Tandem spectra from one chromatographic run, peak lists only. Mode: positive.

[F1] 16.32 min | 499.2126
m/z,height
481.2025,100
345.2099,65
499.2131,48
210.9679,17
184.0735,13
425.1765,11
154.9420,10
228.9785,9
363.2197,7
172.9524,7
136.9311,6
192.9574,4
104.1074,4
314.2776,3
105.1106,2
186.0783,2
86.0970,2
185.0768,2
453.2092,2

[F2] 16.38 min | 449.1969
m/z,height
449.1985,100
210.9677,35
154.9415,30
228.9790,30
184.0737,28
172.9523,28
136.9306,22
431.1862,16
393.1711,11
375.1612,9
192.9564,8
86.0973,5
411.1798,4
288.3004,4
190.9635,4
119.8574,3
199.9755,3

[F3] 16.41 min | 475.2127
m/z,height
475.2134,100
457.2024,39
210.9679,31
339.2202,23
321.2101,22
228.9784,22
154.9416,21
172.9523,18
136.9310,13
401.1760,11
192.9572,8
419.1876,5
184.0734,5
246.9875,4
190.9630,3
357.2324,2
92.0309,2
86.0971,1
212.9839,1
319.1924,1
415.1902,1
95.0861,1

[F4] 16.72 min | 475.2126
m/z,height
475.2133,100
457.2018,40
210.9679,27
228.9783,20
154.9415,20
321.2100,18
172.9523,16
339.2209,16
136.9310,12
401.1768,9
192.9571,8
419.1873,4
184.0729,4
246.9893,3
190.9626,2

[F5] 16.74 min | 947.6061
m/z,height
327.2893,100
339.2896,42
184.0730,22
274.0983,4
271.2614,4
328.2610,4
764.4324,4
838.8682,4
83.0859,4
155.0108,4
86.9319,3
437.1959,3
216.0657,3
232.8344,3

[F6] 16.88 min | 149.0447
m/z,height
149.0449,100
73.0474,7
91.0577,6
121.0284,6
93.0703,5
75.0266,5
107.0859,4
133.0124,2
93.0373,2
79.0547,2
65.0392,2
77.0056,2

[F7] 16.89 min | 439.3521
m/z,height
439.3532,100
407.3270,73
363.3006,35
395.3267,24
184.0734,10
421.3422,7
92.0370,3
345.2900,2
275.8520,2

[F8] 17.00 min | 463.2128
m/z,height
463.2133,100
210.9680,37
154.9417,30
445.2027,25
172.9523,25
228.9783,22
136.9310,18
407.1873,12
184.0734,11
389.1753,11
192.9568,11
327.2210,5
246.9894,4
403.3416,3
190.9628,3
309.2121,2
228.9994,2
425.2032,1
86.0972,1
244.1424,1
345.2302,1
325.3892,1

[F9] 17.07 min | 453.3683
m/z,height
453.3689,100
421.3424,52
377.3158,27
409.3422,23
184.0730,13
86.0969,3
92.0377,2
67.0548,1
306.3362,1
342.2650,1
125.0008,1
242.1867,1
168.8524,1
304.7064,1
101.9175,1

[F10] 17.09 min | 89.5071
m/z,height
87.0046,100
72.9378,54
77.9994,32
74.9983,14
55.9351,11
71.9301,6
65.9930,5
71.9408,5
72.0811,5
84.0032,3
68.9941,2

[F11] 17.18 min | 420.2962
m/z,height
420.2969,100
152.0567,53
184.0735,10
86.0970,3
92.0371,2
67.0550,1
232.9763,1
278.2490,1
61.9423,1

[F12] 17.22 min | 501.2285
m/z,height
501.2290,100
483.2181,82
347.2263,71
210.9685,25
427.1941,22
365.2365,22
184.0732,18
154.9416,15
172.9530,14
228.9788,11
136.9310,6
192.9573,6
313.2124,4
445.2036,4
483.1478,3
374.0237,3
479.4490,3
483.1617,2

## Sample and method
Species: Caenorhabditis elegans
Instrument: Q Exactive HF
Run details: material: worm body (endo-metabolome); genotype: wild type (N2); method: MS2 acquisition: top5
Study: Modular metabolite assembly in C. elegans depends on carboxylesterases and formation of lysosome-related organelles
